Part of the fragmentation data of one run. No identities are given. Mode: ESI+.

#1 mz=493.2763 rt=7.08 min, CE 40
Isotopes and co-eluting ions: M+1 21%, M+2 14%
(86.096 1);(104.108 1);(125.001 2);(184.072 5);(493.276 100).

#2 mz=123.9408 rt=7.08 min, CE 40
(51.675 38);(81.070 100);(92.812 42).

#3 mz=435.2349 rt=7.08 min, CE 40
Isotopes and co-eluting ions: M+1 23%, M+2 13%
(69.070 1);(112.896 1);(209.134 1);(210.135 1);(226.190 1);(303.009 1);(303.094 2);(435.232 100).

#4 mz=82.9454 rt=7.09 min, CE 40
(53.003 4);(55.055 100);(82.945 20).

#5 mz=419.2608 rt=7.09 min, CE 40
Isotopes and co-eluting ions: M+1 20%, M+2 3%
(418.992 1);(419.261 100).

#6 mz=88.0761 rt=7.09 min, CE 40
(55.055 6);(70.066 14);(72.045 23);(88.076 100).

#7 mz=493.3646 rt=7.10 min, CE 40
(54.064 18);(54.995 19);(80.948 29);(86.096 31);(125.000 35);(184.074 100);(357.299 20).

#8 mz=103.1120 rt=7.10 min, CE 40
(58.066 4);(60.081 100);(61.085 99);(75.100 4).

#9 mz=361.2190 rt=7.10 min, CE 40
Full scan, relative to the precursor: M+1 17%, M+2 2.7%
(361.004 1);(361.219 100);(361.387 1);(361.429 1).

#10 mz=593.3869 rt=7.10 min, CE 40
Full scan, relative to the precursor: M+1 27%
(65.928 3);(303.069 7);(379.786 3);(381.978 3);(535.345 7);(593.386 100).

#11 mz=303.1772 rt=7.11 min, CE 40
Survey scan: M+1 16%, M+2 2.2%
(91.054 1);(303.177 100).

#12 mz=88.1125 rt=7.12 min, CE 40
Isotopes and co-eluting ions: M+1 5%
(53.003 1);(55.055 1);(70.066 1);(72.045 3);(88.112 100).

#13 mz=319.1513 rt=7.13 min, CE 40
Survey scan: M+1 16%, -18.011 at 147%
(70.066 3);(88.076 3);(90.929 2);(102.091 3);(256.263 9);(262.762 3);(303.078 12);(319.152 100).

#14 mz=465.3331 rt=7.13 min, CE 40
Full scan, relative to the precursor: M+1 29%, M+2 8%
(80.087 3);(112.895 6);(213.073 6);(303.069 7);(367.325 3);(465.338 100).

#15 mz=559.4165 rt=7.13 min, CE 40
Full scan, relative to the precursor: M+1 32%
(96.056 7);(163.073 18);(177.088 100);(179.103 66);(193.119 80);(209.150 9);(309.203 61);(325.236 9);(441.316 51);(442.322 8).

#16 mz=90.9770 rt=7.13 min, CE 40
(65.039 100);(80.064 12).

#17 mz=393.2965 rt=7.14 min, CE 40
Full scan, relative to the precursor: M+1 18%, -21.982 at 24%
(134.096 21);(322.255 5);(323.264 2);(393.297 100).

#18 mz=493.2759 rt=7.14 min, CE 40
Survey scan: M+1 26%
(80.060 1);(80.948 2);(102.127 1);(112.896 2);(114.892 2);(184.072 5);(303.081 2);(493.276 100).

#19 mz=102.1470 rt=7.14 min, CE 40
(60.081 100).

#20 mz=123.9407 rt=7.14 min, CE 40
(67.054 100);(79.055 98);(81.070 93).

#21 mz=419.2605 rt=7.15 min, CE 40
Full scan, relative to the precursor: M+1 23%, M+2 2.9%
(418.994 1);(419.260 100);(419.465 1).

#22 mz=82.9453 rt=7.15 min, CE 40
(53.003 5);(53.039 4);(55.055 100);(56.050 4);(82.945 25).

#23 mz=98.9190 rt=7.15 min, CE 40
(58.065 41);(71.882 25);(90.871 25);(98.919 100).

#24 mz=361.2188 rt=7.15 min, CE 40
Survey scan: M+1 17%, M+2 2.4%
(361.219 100);(361.386 1);(361.431 1).

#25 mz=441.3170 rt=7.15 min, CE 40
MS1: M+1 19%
(96.056 9);(177.088 7);(179.104 53);(193.119 100);(194.122 7);(195.134 6);(209.150 15);(251.160 6);(325.234 15);(441.321 24).

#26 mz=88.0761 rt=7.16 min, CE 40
(53.002 4);(55.055 6);(70.066 13);(72.045 21);(88.076 100).

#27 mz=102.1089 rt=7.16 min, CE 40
(60.081 100).

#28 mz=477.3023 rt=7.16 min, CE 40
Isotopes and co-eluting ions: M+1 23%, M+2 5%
(53.030 3);(53.036 2);(53.041 1);(419.263 1);(477.299 100).

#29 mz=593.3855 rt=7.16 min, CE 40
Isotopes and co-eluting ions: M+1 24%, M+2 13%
(57.070 2);(65.928 4);(65.935 2);(112.896 3);(114.894 2);(303.068 3);(535.348 8);(593.386 100).

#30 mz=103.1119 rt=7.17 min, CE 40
(58.066 5);(60.081 100);(61.085 98).

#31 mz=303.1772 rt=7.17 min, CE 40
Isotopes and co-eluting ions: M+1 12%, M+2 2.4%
(91.055 1);(303.177 100).

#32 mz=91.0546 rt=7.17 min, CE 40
(65.039 18);(91.054 100).

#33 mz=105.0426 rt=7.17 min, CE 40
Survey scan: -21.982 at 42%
(70.066 67);(77.039 27);(79.055 100);(88.077 70);(95.049 42);(103.054 66).

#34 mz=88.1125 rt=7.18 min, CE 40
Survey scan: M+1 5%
(55.055 1);(70.066 2);(72.045 3);(88.112 100).

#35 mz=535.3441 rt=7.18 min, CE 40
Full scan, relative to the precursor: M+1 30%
(73.047 1);(149.044 1);(167.055 1);(212.760 1);(281.050 1);(299.060 3);(303.070 2);(477.304 2);(478.311 1);(535.344 100).

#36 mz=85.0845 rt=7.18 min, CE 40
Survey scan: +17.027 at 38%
(68.025 100).

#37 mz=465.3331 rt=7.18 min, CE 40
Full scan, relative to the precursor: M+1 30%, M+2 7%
(53.008 2);(112.896 8);(191.193 3);(213.051 5);(213.094 5);(303.027 6);(465.338 100).

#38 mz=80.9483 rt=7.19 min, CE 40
(53.039 26);(79.055 100);(80.948 92).

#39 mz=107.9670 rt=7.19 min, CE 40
(67.055 100);(81.070 31);(93.058 16).

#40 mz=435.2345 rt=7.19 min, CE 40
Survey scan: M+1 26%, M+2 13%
(68.003 1);(112.896 1);(114.893 1);(209.134 1);(210.137 1);(212.105 2);(303.068 3);(435.233 100).

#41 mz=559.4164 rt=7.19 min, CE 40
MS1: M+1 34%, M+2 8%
(96.056 8);(163.073 15);(177.088 100);(179.104 65);(193.119 75);(209.150 10);(309.203 60);(325.234 9);(441.318 50);(442.324 9).

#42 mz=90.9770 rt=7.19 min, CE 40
(65.039 100);(84.884 12).

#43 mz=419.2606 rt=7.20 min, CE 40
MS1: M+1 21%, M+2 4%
(418.993 1);(419.260 100);(419.471 1).

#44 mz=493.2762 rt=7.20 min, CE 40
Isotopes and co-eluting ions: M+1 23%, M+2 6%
(55.054 1);(72.059 1);(77.912 1);(86.096 2);(112.895 2);(184.073 4);(264.267 3);(303.059 1);(408.218 1);(493.277 100).

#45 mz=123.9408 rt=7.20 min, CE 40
(81.070 100);(109.959 55).

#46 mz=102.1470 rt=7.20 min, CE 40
(60.081 100);(74.097 4).

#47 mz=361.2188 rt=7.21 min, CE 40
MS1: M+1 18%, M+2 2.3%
(361.219 100);(361.389 1);(361.430 1).

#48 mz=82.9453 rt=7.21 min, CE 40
(53.003 4);(53.039 5);(55.055 100);(56.050 5);(82.945 34).

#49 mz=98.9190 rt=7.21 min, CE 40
(76.926 22);(81.071 20);(98.919 100).

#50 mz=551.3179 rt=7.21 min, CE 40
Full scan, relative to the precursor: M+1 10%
(112.895 5);(114.894 7);(303.017 5);(303.085 7);(551.324 100).

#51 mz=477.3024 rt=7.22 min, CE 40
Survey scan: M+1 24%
(53.030 3);(53.037 2);(419.262 1);(477.301 100).

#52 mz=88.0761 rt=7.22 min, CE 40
(53.003 5);(55.055 6);(70.066 11);(72.045 29);(88.076 100).

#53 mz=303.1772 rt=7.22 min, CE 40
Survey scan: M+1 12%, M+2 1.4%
(302.310 1);(303.015 1);(303.047 1);(303.177 100);(303.308 1);(303.338 1).

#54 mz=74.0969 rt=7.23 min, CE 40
(56.050 12);(74.097 100).

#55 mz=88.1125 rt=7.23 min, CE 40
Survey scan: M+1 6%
(53.003 1);(55.055 1);(70.066 2);(72.045 3);(88.112 100).

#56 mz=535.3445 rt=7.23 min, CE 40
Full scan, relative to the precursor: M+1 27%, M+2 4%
(73.047 1);(149.045 1);(167.056 1);(212.758 1);(281.051 1);(299.062 4);(303.051 2);(344.978 1);(477.301 3);(535.344 100).

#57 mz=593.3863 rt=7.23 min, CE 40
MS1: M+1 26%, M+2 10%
(65.927 4);(65.935 4);(82.931 2);(112.896 4);(114.893 3);(303.054 4);(535.343 4);(536.356 2);(593.384 100).

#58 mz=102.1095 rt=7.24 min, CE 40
(60.081 100).

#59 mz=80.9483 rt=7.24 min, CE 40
(53.003 4);(53.039 31);(65.039 6);(79.055 97);(80.948 100).

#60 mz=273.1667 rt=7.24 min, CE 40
(57.070 2);(70.066 4);(88.076 6);(96.922 5);(98.918 2);(106.086 2);(112.896 2);(201.084 2);(256.265 3);(273.168 100).

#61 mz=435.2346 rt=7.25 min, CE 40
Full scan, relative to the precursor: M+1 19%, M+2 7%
(112.895 1);(209.135 1);(210.140 1);(212.079 1);(212.127 1);(303.002 1);(303.086 2);(435.233 100).

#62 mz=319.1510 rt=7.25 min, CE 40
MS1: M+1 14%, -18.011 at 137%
(88.076 4);(102.091 2);(114.892 2);(212.876 6);(223.017 2);(256.263 6);(303.023 4);(303.103 3);(319.151 100).

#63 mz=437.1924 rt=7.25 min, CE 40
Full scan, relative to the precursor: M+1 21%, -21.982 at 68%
(59.046 1);(112.895 2);(212.236 2);(266.284 3);(303.013 2);(303.103 4);(437.199 100).

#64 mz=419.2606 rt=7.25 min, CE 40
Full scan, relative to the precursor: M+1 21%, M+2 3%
(418.993 1);(419.260 100).

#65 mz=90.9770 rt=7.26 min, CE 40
(65.039 100).

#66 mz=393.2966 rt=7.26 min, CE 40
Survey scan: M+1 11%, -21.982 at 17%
(96.923 2);(134.096 18);(163.883 2);(213.062 6);(281.169 3);(303.017 5);(303.089 3);(393.299 100).

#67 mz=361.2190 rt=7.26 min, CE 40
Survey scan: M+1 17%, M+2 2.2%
(361.218 100);(361.387 1);(361.429 1).

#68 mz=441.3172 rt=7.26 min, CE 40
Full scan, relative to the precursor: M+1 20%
(96.056 9);(177.088 7);(179.104 53);(191.104 5);(193.119 100);(194.121 7);(195.135 6);(209.151 14);(325.233 14);(441.321 25).

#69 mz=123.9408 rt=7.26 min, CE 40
(55.024 81);(81.070 100).

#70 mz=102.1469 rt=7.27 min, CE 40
(60.081 100).

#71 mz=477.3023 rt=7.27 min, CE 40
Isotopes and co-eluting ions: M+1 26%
(53.030 3);(53.037 2);(419.265 1);(477.301 100).

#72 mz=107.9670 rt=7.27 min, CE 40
(67.055 100);(81.071 36);(89.941 13);(93.058 15).

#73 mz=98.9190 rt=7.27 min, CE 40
(58.065 36);(74.054 26);(92.995 23);(98.919 100).

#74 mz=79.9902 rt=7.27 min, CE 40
(53.039 100).

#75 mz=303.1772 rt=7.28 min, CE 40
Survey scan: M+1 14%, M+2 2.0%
(302.306 1);(303.013 1);(303.177 100).

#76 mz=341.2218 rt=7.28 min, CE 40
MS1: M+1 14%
(73.047 17);(91.058 6);(112.896 8);(139.914 7);(187.087 26);(215.081 12);(241.096 35);(256.119 11);(299.175 100);(300.177 14).

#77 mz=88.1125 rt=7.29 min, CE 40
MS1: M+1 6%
(55.055 1);(70.066 2);(72.045 4);(88.112 100).

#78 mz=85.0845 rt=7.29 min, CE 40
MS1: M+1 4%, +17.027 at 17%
(58.066 100);(67.055 51);(67.063 51);(69.071 71).

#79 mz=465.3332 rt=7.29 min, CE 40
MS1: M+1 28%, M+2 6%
(69.936 3);(80.049 2);(112.896 11);(114.893 8);(213.087 5);(248.803 3);(303.057 8);(465.338 100).

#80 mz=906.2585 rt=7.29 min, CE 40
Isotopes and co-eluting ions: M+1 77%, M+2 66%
(73.047 100);(91.058 36);(149.045 33);(225.042 38);(239.094 34);(285.009 26);(299.061 46);(355.069 65);(359.027 39);(429.088 66).

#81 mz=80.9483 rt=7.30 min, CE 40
(53.039 20);(65.039 4);(66.047 4);(79.055 79);(80.948 100).

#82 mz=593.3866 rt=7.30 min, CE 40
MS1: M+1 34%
(57.070 3);(65.928 4);(77.872 2);(112.895 7);(114.894 3);(224.960 2);(258.221 2);(303.047 5);(535.344 11);(593.385 100).

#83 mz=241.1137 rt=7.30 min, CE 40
(60.081 3);(96.921 2);(98.919 2);(102.128 40);(103.132 6);(114.893 2);(116.143 2);(139.914 2);(241.113 100).

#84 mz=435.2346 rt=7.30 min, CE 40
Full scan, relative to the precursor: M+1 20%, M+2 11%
(112.896 1);(114.893 1);(126.852 1);(209.133 1);(212.083 2);(212.129 1);(303.023 2);(435.233 100).

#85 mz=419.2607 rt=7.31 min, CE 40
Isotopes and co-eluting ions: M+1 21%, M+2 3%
(418.996 1);(419.051 1);(419.261 100).

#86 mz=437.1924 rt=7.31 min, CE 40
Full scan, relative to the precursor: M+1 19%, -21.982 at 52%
(112.895 58);(150.163 41);(214.182 72);(266.279 71);(303.050 100);(378.739 41).

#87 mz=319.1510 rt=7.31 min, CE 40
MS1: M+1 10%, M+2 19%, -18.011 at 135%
(112.896 3);(114.893 2);(167.830 2);(256.261 4);(319.151 100).

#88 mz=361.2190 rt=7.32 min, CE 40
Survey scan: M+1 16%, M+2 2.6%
(361.218 100);(361.387 1);(361.432 1).

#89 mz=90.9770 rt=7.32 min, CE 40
(65.039 100);(80.143 20).

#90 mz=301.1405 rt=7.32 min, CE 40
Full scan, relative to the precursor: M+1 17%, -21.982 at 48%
(96.921 5);(98.919 10);(114.894 2);(213.267 4);(282.274 2);(301.142 100).

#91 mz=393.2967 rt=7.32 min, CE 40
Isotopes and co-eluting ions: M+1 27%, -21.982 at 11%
(96.922 2);(134.096 17);(149.027 2);(213.033 2);(213.075 5);(303.047 7);(393.299 100).

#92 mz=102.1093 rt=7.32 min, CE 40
(60.081 100);(74.097 4).

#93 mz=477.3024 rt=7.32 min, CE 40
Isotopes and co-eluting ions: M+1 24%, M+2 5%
(53.030 3);(53.036 2);(477.301 100).

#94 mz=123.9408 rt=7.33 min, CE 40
(81.070 100);(106.074 66).

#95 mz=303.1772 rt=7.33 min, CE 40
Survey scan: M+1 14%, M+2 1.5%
(302.311 1);(303.012 1);(303.177 100);(303.305 1);(303.338 1).

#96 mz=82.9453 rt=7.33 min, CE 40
(53.003 6);(53.039 4);(55.055 100);(56.050 4);(82.945 38).

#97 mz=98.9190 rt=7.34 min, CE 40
(57.070 18);(58.066 24);(84.959 15);(98.919 100).

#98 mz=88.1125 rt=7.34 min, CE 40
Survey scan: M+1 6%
(53.003 1);(55.055 1);(70.065 2);(72.045 4);(88.112 100).

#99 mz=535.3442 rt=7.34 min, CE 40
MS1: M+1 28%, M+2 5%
(73.047 1);(112.896 1);(114.892 1);(149.046 1);(167.053 1);(212.758 1);(299.060 2);(303.026 1);(477.303 3);(535.344 100).

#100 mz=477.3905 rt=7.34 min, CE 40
(53.030 100);(53.036 86);(419.253 26).

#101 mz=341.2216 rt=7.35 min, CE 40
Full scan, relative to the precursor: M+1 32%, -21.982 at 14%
(73.047 12);(80.949 6);(112.896 10);(139.917 8);(187.087 20);(215.084 7);(241.097 27);(256.123 9);(299.175 100);(300.178 10).

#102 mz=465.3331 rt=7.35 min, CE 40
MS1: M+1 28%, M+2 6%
(62.980 2);(112.895 15);(114.892 8);(303.072 6);(465.338 100).

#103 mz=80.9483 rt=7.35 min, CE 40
(53.003 3);(53.039 16);(66.047 3);(79.055 60);(80.948 100).

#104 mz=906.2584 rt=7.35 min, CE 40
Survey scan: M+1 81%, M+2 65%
(73.047 100);(91.058 38);(149.045 35);(225.042 41);(239.094 34);(285.009 27);(299.061 50);(355.069 69);(359.027 39);(429.087 73).

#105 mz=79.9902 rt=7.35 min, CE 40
(53.039 100).

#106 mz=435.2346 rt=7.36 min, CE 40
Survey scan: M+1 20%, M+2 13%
(66.891 1);(112.896 2);(114.893 2);(149.124 1);(165.083 1);(209.135 1);(303.059 2);(435.233 100).

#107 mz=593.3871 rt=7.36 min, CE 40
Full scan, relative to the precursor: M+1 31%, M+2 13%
(65.928 3);(65.935 3);(96.922 3);(112.896 10);(114.892 6);(303.024 3);(303.091 2);(535.345 11);(547.971 2);(593.385 100).

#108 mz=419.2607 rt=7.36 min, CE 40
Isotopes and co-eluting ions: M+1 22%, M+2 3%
(418.992 1);(419.260 100);(419.466 1).

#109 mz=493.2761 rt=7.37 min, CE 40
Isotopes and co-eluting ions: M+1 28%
(96.921 2);(112.895 4);(114.893 4);(184.074 2);(387.454 1);(493.277 100).

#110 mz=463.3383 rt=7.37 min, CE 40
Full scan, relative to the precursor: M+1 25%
(88.112 4);(96.923 4);(112.896 24);(114.892 8);(180.986 3);(303.055 5);(337.239 3);(463.338 100).

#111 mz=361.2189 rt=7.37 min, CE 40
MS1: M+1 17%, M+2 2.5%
(361.003 1);(361.219 100);(361.384 1);(361.428 1).

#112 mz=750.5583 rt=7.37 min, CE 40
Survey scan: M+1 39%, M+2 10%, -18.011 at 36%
(88.112 100);(387.290 4).

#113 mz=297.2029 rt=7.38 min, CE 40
(96.922 35);(138.078 9);(165.088 29);(167.103 64);(179.104 7);(181.119 100);(182.122 6);(239.161 7);(256.264 14);(297.202 40).

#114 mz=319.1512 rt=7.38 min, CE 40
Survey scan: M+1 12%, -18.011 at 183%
(65.027 2);(70.066 2);(80.948 2);(114.893 3);(215.231 2);(256.264 4);(319.151 100).

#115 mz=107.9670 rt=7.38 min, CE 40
(67.055 100);(81.070 37);(91.054 14);(93.057 17).

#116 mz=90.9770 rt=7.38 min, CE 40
(65.039 100).

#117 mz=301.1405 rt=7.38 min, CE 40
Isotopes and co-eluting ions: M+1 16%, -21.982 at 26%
(80.947 2);(89.060 2);(96.921 6);(98.919 10);(114.893 3);(139.913 2);(180.151 2);(213.271 6);(301.141 100).

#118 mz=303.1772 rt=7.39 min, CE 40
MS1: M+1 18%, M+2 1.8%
(112.896 1);(303.177 100).

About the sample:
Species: Homo sapiens
Acquired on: Thermo Q Exactive HF-X Orbitrap
Genotype: ESRP1 knockdown (shRNA)
Strain: SNU-668 Erastin-resistant
Material: gastric cancer cells
Method: positive ion mode
Run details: treatment: Knockout; sample source: siESRP1_2
Project: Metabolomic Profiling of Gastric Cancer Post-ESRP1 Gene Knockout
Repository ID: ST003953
